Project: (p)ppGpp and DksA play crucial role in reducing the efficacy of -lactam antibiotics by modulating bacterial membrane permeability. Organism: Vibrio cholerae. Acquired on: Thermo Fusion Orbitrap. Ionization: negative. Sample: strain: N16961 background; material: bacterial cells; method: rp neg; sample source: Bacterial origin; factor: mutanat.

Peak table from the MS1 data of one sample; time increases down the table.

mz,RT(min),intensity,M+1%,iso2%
136.862,12.41,6.3e3,-,-
589.843,12.41,5.6e3,-,-
526.856,12.41,5.5e3,-,-
233.861,12.41,3.9e3,-,-
562.824,12.41,3.8e3,-,-
131.980,12.41,3.6e3,-,-
250.145,12.41,3.0e3,-,-
485.887,12.44,8.0e3,-,-
166.994,12.44,6.7e3,-,-
317.952,12.44,5.7e3,-,-
527.872,12.44,5.5e3,-,-
393.894,12.44,4.8e3,-,-
501.861,12.44,4.2e3,-,-
420.900,12.44,3.7e3,-,-
253.919,12.47,3.9e3,-,-
113.000,12.47,3.1e3,-,-
520.911,12.50,2.0e4,-,-
340.900,12.50,5.5e3,-,-
444.891,12.50,3.9e3,-,-
566.904,12.50,3.5e3,-,-
176.962,12.50,3.2e3,-,-
289.934,12.50,3.0e3,-,-
417.900,12.53,9.2e3,-,-
604.872,12.53,6.9e3,-,-
605.889,12.53,6.9e3,-,-
367.907,12.53,4.7e3,-,-
315.878,12.53,4.3e3,-,-
218.934,12.53,3.4e3,-,-
220.966,12.53,3.1e3,-,-
146.939,12.56,3.5e4,-,-
280.938,12.56,1.5e4,-,-
350.929,12.56,1.2e4,-,-
181.977,12.56,6.0e3,-,-
554.891,12.56,4.5e3,-,-
149.024,12.56,4.2e3,-,-
229.937,12.56,2.7e3,-,-
184.950,12.59,8.4e3,-,-
298.944,12.59,4.7e3,-,-
146.988,12.59,3.3e3,-,-
201.932,12.61,7.0e3,-,-
